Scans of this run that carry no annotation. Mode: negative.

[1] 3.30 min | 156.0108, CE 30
#m/z intensità
79.9794 2
92.0490 52
156.0109 100

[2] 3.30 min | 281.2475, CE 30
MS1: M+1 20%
#m/z intensità
70.3101 1
281.2475 100

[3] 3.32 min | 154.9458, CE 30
#m/z intensità
154.9154 1
154.9458 100

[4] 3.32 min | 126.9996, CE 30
#m/z intensità
88.5315 89
95.6421 92
95.8375 100
96.4418 85

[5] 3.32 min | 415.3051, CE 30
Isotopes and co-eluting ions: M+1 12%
#m/z intensità
108.8802 12
191.1485 11
201.1803 19
314.8730 100
332.8811 11
378.8658 26

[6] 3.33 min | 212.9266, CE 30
#m/z intensità
92.0489 19
93.0522 19
136.0418 15
137.0456 10
140.9998 14
142.0033 21
147.0995 47
148.1118 9
149.1150 100
156.0107 8
157.0141 11

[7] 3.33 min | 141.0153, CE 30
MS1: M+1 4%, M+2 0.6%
#m/z intensità
73.0250 100
73.0379 76
73.9153 87
75.0810 78
77.9680 73
83.8943 73
83.9042 92
88.0330 76
88.9017 93
117.1468 91
122.9083 74
127.1662 78
135.8529 88
137.8927 80

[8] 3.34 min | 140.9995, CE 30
#m/z intensità
71.7263 100

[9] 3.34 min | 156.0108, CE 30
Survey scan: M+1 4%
#m/z intensità
78.9716 2
79.9793 3
92.0489 44
156.0108 100

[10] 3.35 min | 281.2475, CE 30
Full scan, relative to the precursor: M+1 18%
#m/z intensità
70.3101 1
281.2475 100

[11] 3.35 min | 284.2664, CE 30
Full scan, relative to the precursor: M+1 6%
#m/z intensità
73.0195 1
80.9755 1
100.1078 1
156.9079 1
168.0345 1
176.9922 1
186.1760 1
191.0173 1
200.8598 1
208.0260 1
239.0827 1
240.1996 1
276.8647 1
284.2666 100

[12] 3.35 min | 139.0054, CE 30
#m/z intensità
96.9584 100
139.0052 30

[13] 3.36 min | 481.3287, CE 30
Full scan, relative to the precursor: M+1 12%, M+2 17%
#m/z intensità
158.0277 76
203.1174 85
229.7505 79
342.7321 100

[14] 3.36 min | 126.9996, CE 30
#m/z intensità
126.9036 100
127.1050 15

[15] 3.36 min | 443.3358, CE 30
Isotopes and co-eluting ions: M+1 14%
#m/z intensità
116.0677 69
118.1454 72
154.9058 77
203.1115 82
255.0609 86
434.4384 100

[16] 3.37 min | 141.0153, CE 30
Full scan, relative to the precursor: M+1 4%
#m/z intensità
70.5669 100
78.5071 98

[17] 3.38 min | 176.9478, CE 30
#m/z intensità
94.9791 10
156.9413 100
158.9370 9
176.9479 14

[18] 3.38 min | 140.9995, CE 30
#m/z intensità
72.4777 91
95.0051 95
125.4356 100

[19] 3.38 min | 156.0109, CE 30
#m/z intensità
79.9794 3
92.0489 44
156.0109 100

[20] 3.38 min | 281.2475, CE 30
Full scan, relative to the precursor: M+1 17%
#m/z intensità
70.3102 1
281.2474 100

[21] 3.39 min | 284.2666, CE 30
#m/z intensità
76.1451 2
85.3045 2
93.4339 2
120.9898 2
197.4104 4
197.4310 5
284.2664 100

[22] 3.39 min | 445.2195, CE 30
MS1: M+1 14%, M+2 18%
#m/z intensità
163.0754 27
175.0962 29
203.1207 29
220.9080 21
313.2578 30
313.2955 24
331.2677 100
386.0087 28

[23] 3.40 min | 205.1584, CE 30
#m/z intensità
92.0689 2
98.0810 2
99.9289 2
158.9641 2
205.1584 100

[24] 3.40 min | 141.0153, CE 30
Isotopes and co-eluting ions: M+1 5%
#m/z intensità
74.7977 87
81.1284 74
101.1496 99
127.0544 100

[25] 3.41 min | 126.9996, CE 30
#m/z intensità
117.6943 100

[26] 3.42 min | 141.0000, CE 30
#m/z intensità
72.0819 75
83.0812 100
89.9002 70
90.0926 83
97.0732 78
99.1223 94
103.0004 69
105.0149 81
109.0715 82
117.0230 75
117.0876 81
135.9417 77
136.0860 79
138.9731 72

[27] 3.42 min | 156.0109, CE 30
#m/z intensità
78.9717 4
79.9795 4
92.0490 47
156.0109 100

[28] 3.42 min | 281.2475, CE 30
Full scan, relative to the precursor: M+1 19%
#m/z intensità
281.2475 100
281.3417 1

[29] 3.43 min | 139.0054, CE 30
#m/z intensità
93.1000 4
96.9584 100
128.9735 4
139.0054 29

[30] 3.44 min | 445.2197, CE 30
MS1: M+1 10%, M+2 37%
#m/z intensità
176.1040 51
255.2584 56
313.2558 70
331.2650 100

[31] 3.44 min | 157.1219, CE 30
#m/z intensità
75.0068 3
92.8690 2
93.0521 4
96.9746 4
98.9377 16
111.0801 2
113.9246 50
157.1218 100

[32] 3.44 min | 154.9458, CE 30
#m/z intensità
72.9916 1
92.1127 1
154.9458 100

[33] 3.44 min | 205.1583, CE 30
#m/z intensità
78.9361 2
142.3126 2
203.1148 2
205.1584 100

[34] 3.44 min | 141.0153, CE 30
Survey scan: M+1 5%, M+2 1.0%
#m/z intensità
88.7035 100
98.2089 88

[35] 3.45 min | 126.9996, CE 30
#m/z intensità
84.8864 94
95.6033 100

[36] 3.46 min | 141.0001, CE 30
#m/z intensità
70.0022 74
70.0596 80
76.0237 91
76.0282 87
77.9073 81
85.8710 78
91.0727 82
105.8557 84
111.0300 72
113.8390 80
113.8640 81
130.0977 100
132.9919 76
139.1355 93

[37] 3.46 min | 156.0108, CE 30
#m/z intensità
79.9793 4
92.0489 49
156.0109 100

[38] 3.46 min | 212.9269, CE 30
#m/z intensità
92.0491 16
93.0523 23
136.0421 13
137.0458 10
141.0002 16
142.0033 23
147.0994 50
148.1115 7
149.1151 100
156.0106 9
157.0144 15

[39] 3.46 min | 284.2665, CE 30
#m/z intensità
123.9624 2
268.3206 2
284.2665 100

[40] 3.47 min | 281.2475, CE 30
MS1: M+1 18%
#m/z intensità
70.3100 1
281.2474 100

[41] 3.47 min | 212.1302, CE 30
#m/z intensità
92.0489 34
134.0263 6
136.0421 24
140.9998 34
146.0957 47
148.1115 100
156.0108 22

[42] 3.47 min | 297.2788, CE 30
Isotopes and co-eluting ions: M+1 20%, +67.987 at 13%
#m/z intensità
74.3179 1
297.2785 100

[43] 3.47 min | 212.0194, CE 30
#m/z intensità
92.0490 33
136.0421 25
140.9999 37
146.0957 49
148.1115 100
156.0108 25

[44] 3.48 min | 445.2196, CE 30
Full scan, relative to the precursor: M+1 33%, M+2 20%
#m/z intensità
313.2571 30
331.2661 100
351.3336 19
440.1248 20

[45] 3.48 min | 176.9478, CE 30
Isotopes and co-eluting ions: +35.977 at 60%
#m/z intensità
94.9790 10
156.9414 100
158.9375 9
176.9475 19

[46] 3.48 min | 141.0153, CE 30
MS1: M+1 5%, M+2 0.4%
#m/z intensità
85.5984 100
101.3220 91
102.1866 89
102.8353 97
119.1185 97

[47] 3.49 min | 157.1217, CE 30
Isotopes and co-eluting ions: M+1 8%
#m/z intensità
75.0069 5
93.0523 7
96.9751 4
98.9378 14
113.9245 68
139.0763 4
157.1217 100

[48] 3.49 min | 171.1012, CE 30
#m/z intensità
89.0226 9
171.1014 100

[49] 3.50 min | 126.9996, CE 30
#m/z intensità
72.8455 100

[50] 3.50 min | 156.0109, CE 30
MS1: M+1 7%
#m/z intensità
79.9794 4
92.0489 47
156.0108 100

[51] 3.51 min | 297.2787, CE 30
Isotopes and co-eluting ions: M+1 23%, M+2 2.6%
#m/z intensità
297.1539 5
297.2786 100

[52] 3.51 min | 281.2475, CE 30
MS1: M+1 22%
#m/z intensità
70.3102 1
281.2474 100

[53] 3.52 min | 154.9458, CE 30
#m/z intensità
72.9913 2
111.0799 1
154.9458 100

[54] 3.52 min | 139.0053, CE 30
#m/z intensità
96.9585 100
139.0056 29

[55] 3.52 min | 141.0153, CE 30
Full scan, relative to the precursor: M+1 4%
#m/z intensità
75.1370 83
98.9547 100
118.1041 73
129.9882 82

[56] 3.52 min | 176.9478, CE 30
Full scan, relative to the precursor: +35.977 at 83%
#m/z intensità
94.9789 9
156.9415 100
158.9370 9
176.9483 17

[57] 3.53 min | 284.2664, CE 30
#m/z intensità
123.6297 2
128.7408 2
273.4828 2
284.2664 100

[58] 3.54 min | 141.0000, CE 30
#m/z intensità
84.1845 95
90.4589 94
91.3750 100
116.9342 96
125.9817 93

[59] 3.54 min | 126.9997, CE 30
#m/z intensità
72.4751 99
77.8556 98
124.2924 100

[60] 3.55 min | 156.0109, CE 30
#m/z intensità
92.0490 42
156.0109 100

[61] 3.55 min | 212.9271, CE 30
#m/z intensità
92.0490 18
93.0521 16
136.0419 16
137.0454 7
140.9998 13
142.0032 19
147.0993 47
148.1116 6
149.1150 100
156.0110 8
157.0145 14

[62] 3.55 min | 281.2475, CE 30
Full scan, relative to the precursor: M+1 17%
#m/z intensità
197.5280 2
281.2474 100

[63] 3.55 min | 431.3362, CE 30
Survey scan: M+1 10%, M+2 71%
#m/z intensità
71.0637 51
189.1038 43
275.3004 49
304.2046 98
412.8222 100

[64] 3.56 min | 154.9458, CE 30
#m/z intensità
72.9913 2
128.8808 1
154.9457 100

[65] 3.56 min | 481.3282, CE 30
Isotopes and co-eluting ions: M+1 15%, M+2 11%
#m/z intensità
118.4410 40
197.5139 44
346.7081 49
391.2336 100
423.7795 42

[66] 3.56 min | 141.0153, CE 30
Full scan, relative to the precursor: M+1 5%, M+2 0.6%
#m/z intensità
70.9403 90
76.6557 100
95.0486 79
105.2486 97
130.8729 94

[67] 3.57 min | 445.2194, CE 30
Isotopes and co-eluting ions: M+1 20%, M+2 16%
#m/z intensità
80.0612 19
113.9618 24
114.9363 19
304.2070 47
313.2568 42
331.2669 100

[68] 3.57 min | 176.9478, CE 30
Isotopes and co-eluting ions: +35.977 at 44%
#m/z intensità
94.9790 8
156.9415 100
158.9368 8
176.9484 15

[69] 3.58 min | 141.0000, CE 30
#m/z intensità
70.8052 100
78.3201 92
87.4587 99
96.4281 98
102.5516 85
132.6273 96

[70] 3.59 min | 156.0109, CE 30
#m/z intensità
92.0489 48
156.0108 100

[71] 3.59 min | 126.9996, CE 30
#m/z intensità
83.2911 89
115.9022 100
125.3947 94

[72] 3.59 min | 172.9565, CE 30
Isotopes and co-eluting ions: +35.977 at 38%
#m/z intensità
154.9457 100
172.9563 21

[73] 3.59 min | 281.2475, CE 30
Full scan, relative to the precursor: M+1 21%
#m/z intensità
70.3101 1
281.2474 100

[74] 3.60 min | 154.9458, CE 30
#m/z intensità
72.9914 1
76.9690 1
131.1217 1
154.9457 100

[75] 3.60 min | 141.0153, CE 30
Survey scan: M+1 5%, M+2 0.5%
#m/z intensità
134.2141 100

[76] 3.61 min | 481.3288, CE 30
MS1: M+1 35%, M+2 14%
#m/z intensità
108.8454 44
116.8901 47
149.1759 43
203.8524 44
391.2347 100
438.1754 54

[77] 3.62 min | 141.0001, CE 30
#m/z intensità
84.1477 83
93.8811 100

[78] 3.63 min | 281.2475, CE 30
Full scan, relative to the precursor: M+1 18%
#m/z intensità
70.3101 1
281.2475 100

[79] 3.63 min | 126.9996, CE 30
#m/z intensità
71.6971 96
76.6635 92
83.2079 88
102.5955 100
106.8977 91

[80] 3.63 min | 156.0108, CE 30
#m/z intensità
78.9718 3
79.9795 3
92.0489 48
156.0109 100

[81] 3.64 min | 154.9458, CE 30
#m/z intensità
72.9913 2
154.9457 100

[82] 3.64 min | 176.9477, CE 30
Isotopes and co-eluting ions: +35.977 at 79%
#m/z intensità
94.9791 9
156.9414 100
158.9372 10
176.9480 21

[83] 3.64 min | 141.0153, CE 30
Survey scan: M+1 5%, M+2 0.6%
#m/z intensità
73.8764 98
75.0778 87
79.8867 93
79.9058 89
79.9735 81
88.0150 91
93.8792 87
94.0281 80
95.9573 78
99.1378 90
107.0524 82
122.1489 100
126.9572 89
129.8379 78

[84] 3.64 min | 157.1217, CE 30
#m/z intensità
75.0073 5
82.9938 2
93.0523 10
98.9378 13
113.0958 4
113.9246 55
131.0150 2
157.1219 100

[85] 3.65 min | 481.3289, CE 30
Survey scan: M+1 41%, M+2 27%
#m/z intensità
80.2978 48
87.8110 65
138.4222 49
172.5688 53
201.1791 69
252.3346 64
254.6269 59
283.9656 54
391.2299 100

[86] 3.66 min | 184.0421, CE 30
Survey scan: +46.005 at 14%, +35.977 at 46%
#m/z intensità
76.9683 5
120.1378 2
166.0312 11
184.0421 100

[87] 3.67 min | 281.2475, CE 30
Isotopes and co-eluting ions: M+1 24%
#m/z intensità
116.9705 1
281.2475 100

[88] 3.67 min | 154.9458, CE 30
#m/z intensità
72.9914 2
154.9457 100

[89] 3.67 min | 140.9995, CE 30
#m/z intensità
88.6649 77
88.8807 71
91.5851 73
98.5026 100

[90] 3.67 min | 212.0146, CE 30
#m/z intensità
92.0490 30
136.0422 23
141.0000 37
146.0957 46
148.1116 100
156.0110 27

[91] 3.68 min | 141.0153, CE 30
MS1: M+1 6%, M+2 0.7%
#m/z intensità
91.5795 95
137.1368 100

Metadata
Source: Homo sapiens
Mass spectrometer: Thermo Q Exactive Plus Orbitrap
Study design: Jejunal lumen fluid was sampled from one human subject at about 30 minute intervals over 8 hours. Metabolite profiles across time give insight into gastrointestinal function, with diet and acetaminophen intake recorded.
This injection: method: CSH, negative mode; material: jejunum lumen supernatant; time: time point 9; factor: Time point 9
Study: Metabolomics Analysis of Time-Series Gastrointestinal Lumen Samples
